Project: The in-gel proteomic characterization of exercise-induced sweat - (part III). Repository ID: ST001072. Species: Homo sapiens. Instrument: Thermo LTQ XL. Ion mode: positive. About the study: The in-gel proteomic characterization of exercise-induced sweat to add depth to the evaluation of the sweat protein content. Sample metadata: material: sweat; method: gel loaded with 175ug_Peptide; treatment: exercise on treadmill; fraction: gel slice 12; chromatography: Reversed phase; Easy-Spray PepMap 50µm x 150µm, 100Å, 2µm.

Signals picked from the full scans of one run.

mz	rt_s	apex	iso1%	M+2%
406.133	437	6.5e3	15	-
388.122	444	9.2e3	-	-
553.855	596	9.8e3	-	-
440.870	691	1.9e4	6	6
535.850	700	8.9e3	-	-
439.868	700	8.3e3	-	-
625.785	700	6.5e3	-	-
587.854	700	6.5e3	-	-
373.900	709	8.3e3	-	-
557.832	709	7.7e3	-	-
424.897	718	7.9e4	6	-
598.869	718	9.1e3	-	-
712.820	727	2.0e4	-	-
690.830	736	4.1e4	15	-
572.865	736	2.6e4	-	-
428.919	736	2.0e4	-	-
639.832	736	1.5e4	-	-
734.844	736	1.2e4	-	-
578.844	736	1.1e4	-	-
850.833	736	6.8e3	-	-
410.913	736	6.4e3	-	-
870.819	736	6.3e3	-	-
708.840	745	2.2e4	-	-
697.850	745	1.3e4	-	-
586.875	745	1.2e4	-	-
750.784	745	8.5e3	-	-
1086.768	745	7.8e3	-	-
988.785	745	7.4e3	-	-
567.833	745	6.3e3	-	-
582.861	745	6.3e3	-	-
969.742	745	6.3e3	-	-
430.914	748	1.6e5	7	-
560.872	748	1.4e5	9	-
645.849	748	2.5e4	-	-
412.909	748	1.4e4	-	-
1108.710	748	1.3e4	-	-
886.760	748	1.1e4	-	-
796.851	748	8.5e3	-	-
823.764	748	8.2e3	-	-
985.824	748	8.1e3	-	-
816.845	748	8.1e3	-	-
1004.756	748	7.8e3	-	-
846.792	748	7.6e3	-	-
575.847	748	7.1e3	-	-
568.870	748	6.5e3	-	-
1162.732	748	6.4e3	-	-
826.805	751	5.6e4	-	-
978.753	751	2.2e4	-	-
554.855	751	2.0e4	-	-
890.781	751	1.5e4	-	-
1120.746	751	9.4e3	-	-
814.816	751	8.8e3	-	-
1240.747	751	8.4e3	-	-
950.793	751	7.0e3	-	-
793.818	751	6.8e3	-	-
832.822	758	5.9e4	15	-
576.844	758	4.1e4	-	-
968.797	758	2.7e4	-	-
1234.731	758	2.1e4	-	-
702.864	758	2.0e4	-	-
566.889	758	1.7e4	-	-
838.839	758	1.2e4	-	-
828.838	758	9.5e3	-	-
660.876	758	9.2e3	-	-
763.797	758	8.1e3	-	-
1041.740	758	7.9e3	-	-
838.797	758	7.1e3	-	-
360.915	758	6.2e3	-	-
781.825	761	1.8e4	-	-
1092.738	761	1.8e4	-	-
836.799	761	1.1e4	-	-
620.827	761	1.1e4	-	-
1150.697	761	1.1e4	32	-
706.841	761	1.1e4	-	-
713.873	761	9.6e3	-	-
946.803	761	9.4e3	-	-
963.784	761	7.1e3	-	-
1228.713	766	1.7e4	-	-
379.917	766	1.4e4	-	-
700.824	766	9.9e3	-	-
602.846	766	9.9e3	-	-
1163.668	766	8.0e3	68	-
1057.714	766	7.3e3	-	-
718.835	766	7.2e3	-	-
592.818	766	6.3e3	-	-
618.830	769	3.0e4	-	-
848.795	769	2.0e4	25	-
748.789	769	1.7e4	-	-
352.898	769	1.5e4	-	-
442.908	769	8.6e3	-	-
1082.778	769	7.6e3	-	-
651.866	769	7.0e3	-	-
698.829	769	6.8e3	-	-
797.798	769	6.8e3	-	-
962.780	770	3.9e4	-	-
1098.755	770	3.5e4	-	-
544.894	770	2.8e4	18	-
1104.772	770	2.1e4	-	-
754.806	770	1.8e4	-	-
984.769	770	1.4e4	-	-
